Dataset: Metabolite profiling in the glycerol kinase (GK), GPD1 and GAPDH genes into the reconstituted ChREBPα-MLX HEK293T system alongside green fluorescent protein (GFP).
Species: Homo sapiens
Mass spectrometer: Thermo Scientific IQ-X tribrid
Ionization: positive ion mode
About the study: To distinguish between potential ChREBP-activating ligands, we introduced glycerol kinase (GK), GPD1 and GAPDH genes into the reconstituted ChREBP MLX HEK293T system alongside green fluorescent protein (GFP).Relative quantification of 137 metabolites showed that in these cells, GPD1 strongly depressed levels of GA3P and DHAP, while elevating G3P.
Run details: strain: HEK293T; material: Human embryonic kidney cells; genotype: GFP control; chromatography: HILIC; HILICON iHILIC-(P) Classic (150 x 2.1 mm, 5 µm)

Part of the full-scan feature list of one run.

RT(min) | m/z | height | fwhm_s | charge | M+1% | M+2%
4.86 | 203.139 | 1.1e5 | 24 | - | - | -
4.86 | 102.055 | 1.1e5 | 17 | - | - | -
4.86 | 158.027 | 9.3e4 | 17 | - | - | -
4.86 | 101.071 | 8.4e4 | 26 | - | - | -
4.86 | 340.133 | 8.3e4 | 18 | - | - | -
4.86 | 194.154 | 7.8e4 | 24 | - | - | -
4.86 | 173.092 | 7.7e4 | 26 | - | - | -
4.86 | 310.177 | 7.7e4 | 24 | - | - | -
4.86 | 158.154 | 7.6e4 | 20 | - | - | -
4.86 | 262.129 | 7.3e4 | 9 | - | - | -
4.86 | 112.087 | 6.9e4 | 23 | - | - | -
4.86 | 306.077 | 5.9e4 | 18 | - | - | -
4.86 | 219.109 | 5.4e4 | 17 | - | - | -
4.86 | 304.133 | 4.9e4 | 18 | - | - | -
4.86 | 162.022 | 4.9e4 | 18 | - | - | -
4.86 | 219.085 | 4.6e4 | 15 | - | - | -
4.86 | 169.097 | 4.3e4 | 20 | - | - | -
4.86 | 246.109 | 4.3e4 | 11 | - | - | -
4.86 | 496.208 | 4.2e4 | 6 | - | - | -
4.86 | 273.091 | 4.2e4 | 11 | - | - | -
4.86 | 203.075 | 4.2e4 | 20 | - | - | -
4.86 | 161.092 | 3.9e4 | 12 | - | - | -
4.86 | 185.092 | 3.7e4 | 20 | - | - | -
4.86 | 244.129 | 3.7e4 | 20 | - | - | -
4.86 | 292.133 | 3.5e4 | 18 | - | - | -
4.86 | 234.134 | 3.5e4 | 6 | - | - | -
4.89 | 232.118 | 4.7e5 | 12 | 1 | 12 | -
4.89 | 180.102 | 3.8e5 | 9 | 1 | 11 | -
4.89 | 139.050 | 3.0e5 | 8 | - | - | -
4.89 | 176.038 | 2.0e5 | 32 | - | - | -
4.89 | 258.109 | 1.8e5 | 12 | 1 | 10 | -
4.89 | 322.107 | 1.3e5 | 14 | - | - | -
4.89 | 198.059 | 1.2e5 | 8 | - | - | -
4.89 | 236.150 | 5.9e4 | 8 | - | - | -
4.89 | 123.079 | 5.7e4 | 26 | - | - | -
4.89 | 284.161 | 5.1e4 | 23 | - | - | -
4.89 | 219.111 | 4.6e4 | 11 | - | - | -
4.89 | 115.087 | 4.2e4 | 9 | - | - | -
4.89 | 98.097 | 3.6e4 | 6 | - | - | -
4.89 | 88.022 | 3.5e4 | 21 | - | - | -
4.91 | 129.102 | 3.9e5 | 8 | - | - | -
4.91 | 194.085 | 3.3e5 | 20 | 1 | 8 | -
4.91 | 246.124 | 1.5e5 | 9 | - | - | -
4.91 | 84.081 | 1.4e5 | 9 | - | - | -
4.91 | 127.073 | 6.0e4 | 6 | - | - | -
4.91 | 367.201 | 3.9e4 | 12 | - | - | -
4.94 | 213.124 | 3.1e5 | 14 | - | - | -
4.94 | 256.097 | 1.8e5 | 9 | - | - | -
4.94 | 221.102 | 7.5e4 | 20 | - | - | -
4.94 | 133.043 | 6.8e4 | 6 | - | - | -
4.96 | 223.166 | 1.1e5 | 8 | - | - | -
4.96 | 132.115 | 8.2e4 | 8 | - | - | -
4.96 | 298.115 | 7.9e4 | 9 | - | - | -
4.96 | 759.573 | 6.5e4 | 15 | - | - | -
4.96 | 703.576 | 6.3e4 | 9 | 1 | 38 | -
4.99 | 400.176 | 4.5e5 | 8 | 1 | 18 | -
4.99 | 84.045 | 3.1e5 | 9 | - | - | -
4.99 | 288.192 | 2.2e5 | 15 | - | - | -
4.99 | 978.320 | 1.3e5 | 8 | - | - | -
4.99 | 350.193 | 1.1e5 | 8 | - | - | -
4.99 | 144.066 | 9.9e4 | 32 | - | - | -
4.99 | 131.053 | 7.8e4 | 11 | - | - | -
4.99 | 299.044 | 6.8e4 | 12 | - | - | -
4.99 | 200.184 | 6.7e4 | 26 | - | - | -
4.99 | 183.113 | 5.4e4 | 9 | - | - | -
4.99 | 177.058 | 4.9e4 | 8 | - | - | -
4.99 | 263.084 | 4.9e4 | 6 | - | - | -
4.99 | 389.204 | 4.6e4 | 6 | - | - | -
4.99 | 114.091 | 4.2e4 | 18 | - | - | -
5.01 | 118.080 | 6.8e5 | 14 | - | - | -
5.01 | 456.416 | 1.7e5 | 7 | - | - | -
5.01 | 176.140 | 1.4e5 | 7 | - | - | -
5.01 | 307.044 | 1.3e5 | 7 | - | - | -
5.01 | 131.703 | 9.5e4 | 9 | - | - | -
5.01 | 132.503 | 9.0e4 | 9 | - | - | -
5.01 | 163.073 | 6.1e4 | 6 | - | - | -
5.01 | 147.113 | 4.3e4 | 27 | - | - | -
5.04 | 137.046 | 3.2e5 | 12 | - | - | -
5.04 | 193.155 | 1.4e5 | 11 | - | - | -
5.06 | 269.089 | 1.0e5 | 9 | - | - | -
5.09 | 119.083 | 6.4e5 | 12 | - | - | -
5.09 | 243.171 | 2.1e5 | 14 | - | - | -
5.09 | 236.163 | 1.4e5 | 8 | - | - | -
5.09 | 192.066 | 1.0e5 | 8 | - | - | -
5.09 | 352.245 | 8.0e4 | 6 | - | - | -
5.11 | 156.042 | 5.1e5 | 8 | - | - | -
5.11 | 273.121 | 3.4e5 | 6 | - | - | -
5.11 | 140.068 | 2.5e5 | 8 | - | - | -
5.11 | 117.749 | 1.4e5 | 11 | - | - | -
5.14 | 209.092 | 4.5e5 | 11 | - | - | -
5.14 | 118.095 | 2.4e5 | 11 | - | - | -
5.17 | 303.192 | 5.1e5 | 6 | - | - | -
5.17 | 144.102 | 3.1e5 | 11 | - | - | -
5.17 | 203.357 | 3.0e5 | 8 | - | - | -
5.17 | 204.894 | 2.5e5 | 8 | - | - | -
5.17 | 233.150 | 1.2e5 | 8 | - | - | -
5.17 | 102.092 | 9.4e4 | 6 | - | - | -
5.19 | 130.086 | 5.0e5 | 9 | - | - | -
5.22 | 221.092 | 9.0e4 | 6 | - | - | -
5.24 | 358.163 | 1.9e5 | 8 | - | - | -
5.27 | 268.104 | 3.2e5 | 14 | - | - | -
5.27 | 306.060 | 1.4e5 | 11 | - | - | -
5.29 | 86.093 | 2.7e5 | 8 | - | - | -
5.29 | 86.101 | 1.2e5 | 12 | - | - | -
5.29 | 70.073 | 9.3e4 | 8 | - | - | -
5.32 | 87.094 | 2.1e5 | 11 | - | - | -
5.32 | 80.050 | 1.4e5 | 11 | - | - | -
5.32 | 131.703 | 9.4e4 | 11 | - | - | -
5.32 | 132.503 | 8.8e4 | 12 | - | - | -
5.32 | 115.075 | 7.1e4 | 9 | - | - | -
5.32 | 759.574 | 5.4e4 | 17 | - | - | -
5.32 | 274.140 | 4.5e4 | 11 | - | - | -
5.32 | 82.065 | 3.6e4 | 9 | - | - | -
5.34 | 786.601 | 2.2e5 | 21 | 1 | 59 | -
5.34 | 336.177 | 6.8e4 | 24 | - | - | -
5.34 | 132.077 | 5.4e4 | 27 | - | - | -
5.34 | 747.609 | 4.3e4 | 17 | - | - | -
5.37 | 150.051 | 5.3e5 | 11 | - | - | -
5.37 | 300.121 | 5.2e5 | 8 | - | - | -
5.37 | 253.130 | 1.8e5 | 15 | - | - | -
5.37 | 161.092 | 1.6e5 | 14 | - | - | -
5.37 | 353.192 | 1.6e5 | 8 | - | - | -
5.37 | 295.129 | 1.4e5 | 11 | - | - | -
5.37 | 87.044 | 1.3e5 | 8 | - | - | -
5.37 | 788.614 | 1.1e5 | 17 | 1 | 50 | -
5.37 | 208.064 | 8.8e4 | 12 | - | - | -
5.37 | 703.575 | 8.7e4 | 15 | - | - | -
5.37 | 718.574 | 6.7e4 | 20 | - | - | -
5.37 | 370.234 | 6.5e4 | 14 | - | - | -
5.37 | 123.079 | 6.1e4 | 46 | - | - | -
5.37 | 309.145 | 5.3e4 | 8 | - | - | -
5.37 | 138.066 | 3.9e4 | 40 | - | - | -
5.37 | 720.590 | 3.8e4 | 14 | - | - | -
5.37 | 514.314 | 3.5e4 | 12 | - | - | -
5.39 | 760.585 | 6.1e5 | 20 | 1 | 45 | 14
5.39 | 151.058 | 4.6e5 | 11 | - | - | -
5.39 | 166.053 | 4.1e5 | 12 | - | - | -
5.39 | 222.097 | 4.0e5 | 14 | - | - | -
5.39 | 186.076 | 3.0e5 | 32 | - | - | -
5.39 | 732.554 | 2.2e5 | 20 | - | - | -
5.39 | 114.091 | 1.7e5 | 12 | - | - | -
5.39 | 102.037 | 1.7e5 | 12 | - | - | -
5.39 | 758.570 | 1.0e5 | 20 | - | - | -
5.39 | 352.093 | 9.8e4 | 14 | - | - | -
5.39 | 217.155 | 7.9e4 | 6 | - | - | -
5.39 | 320.182 | 7.4e4 | 15 | - | - | -
5.39 | 366.166 | 6.5e4 | 6 | - | - | -
5.39 | 115.070 | 6.2e4 | 47 | - | - | -
5.39 | 334.082 | 5.3e4 | 15 | - | - | -
5.39 | 253.119 | 4.4e4 | 18 | - | - | -
5.39 | 226.119 | 4.4e4 | 32 | - | - | -
5.39 | 150.544 | 4.1e4 | 9 | - | - | -
5.39 | 746.571 | 3.9e4 | 11 | - | - | -
5.42 | 192.102 | 6.4e5 | 9 | 1 | 11 | -
5.42 | 194.085 | 5.3e5 | 21 | 1 | 9 | -
5.42 | 130.086 | 4.0e5 | 9 | - | - | -
5.42 | 261.145 | 3.6e5 | 20 | - | - | -
5.42 | 393.189 | 1.9e5 | 9 | - | - | -
5.42 | 174.113 | 1.7e5 | 9 | - | - | -
5.42 | 209.069 | 1.4e5 | 15 | - | - | -
5.42 | 144.066 | 1.4e5 | 47 | - | - | -
5.42 | 228.112 | 1.3e5 | 12 | - | - | -
5.42 | 292.133 | 1.3e5 | 11 | - | - | -
5.42 | 270.145 | 1.2e5 | 20 | - | - | -
5.42 | 371.149 | 1.1e5 | 9 | - | - | -
5.42 | 151.056 | 1.1e5 | 15 | - | - | -
5.42 | 167.082 | 1.1e5 | 12 | - | - | -
5.42 | 212.106 | 1.0e5 | 23 | - | - | -
5.42 | 134.031 | 1.0e5 | 11 | - | - | -
5.42 | 371.193 | 9.7e4 | 12 | - | - | -
5.42 | 74.060 | 9.2e4 | 18 | - | - | -
5.42 | 706.538 | 9.2e4 | 17 | 1 | 42 | -
5.42 | 310.202 | 8.8e4 | 11 | - | - | -
5.42 | 227.103 | 7.8e4 | 26 | - | - | -
5.42 | 275.160 | 7.7e4 | 9 | - | - | -
5.42 | 340.133 | 6.7e4 | 18 | - | - | -
5.42 | 105.037 | 6.5e4 | 9 | - | - | -
5.42 | 288.067 | 6.4e4 | 14 | - | - | -
5.42 | 165.114 | 5.3e4 | 34 | - | - | -
5.42 | 294.155 | 5.0e4 | 15 | - | - | -
5.42 | 324.129 | 4.9e4 | 9 | - | - | -
5.42 | 284.161 | 4.6e4 | 20 | - | - | -
5.42 | 482.406 | 4.2e4 | 12 | - | - | -
5.42 | 305.136 | 4.2e4 | 37 | - | - | -
5.42 | 322.143 | 3.7e4 | 11 | - | - | -
5.44 | 306.077 | 6.3e5 | 11 | 1 | 8 | -
5.44 | 171.077 | 4.0e5 | 9 | - | - | -
5.44 | 102.128 | 2.9e5 | 37 | - | - | -
5.44 | 298.097 | 2.7e5 | 20 | - | - | -
5.44 | 229.155 | 2.7e5 | 34 | - | - | -
5.44 | 84.044 | 2.5e5 | 12 | - | - | -
5.44 | 169.097 | 2.4e5 | 8 | - | - | -
5.44 | 338.139 | 1.8e5 | 6 | - | - | -
5.44 | 133.037 | 1.8e5 | 9 | - | - | -
5.44 | 87.026 | 1.7e5 | 11 | - | - | -
5.44 | 394.129 | 1.3e5 | 8 | - | - | -
5.44 | 150.070 | 1.3e5 | 11 | - | - | -
5.44 | 104.057 | 1.1e5 | 6 | - | - | -
5.44 | 143.082 | 1.0e5 | 11 | - | - | -
5.44 | 136.043 | 9.1e4 | 23 | - | - | -
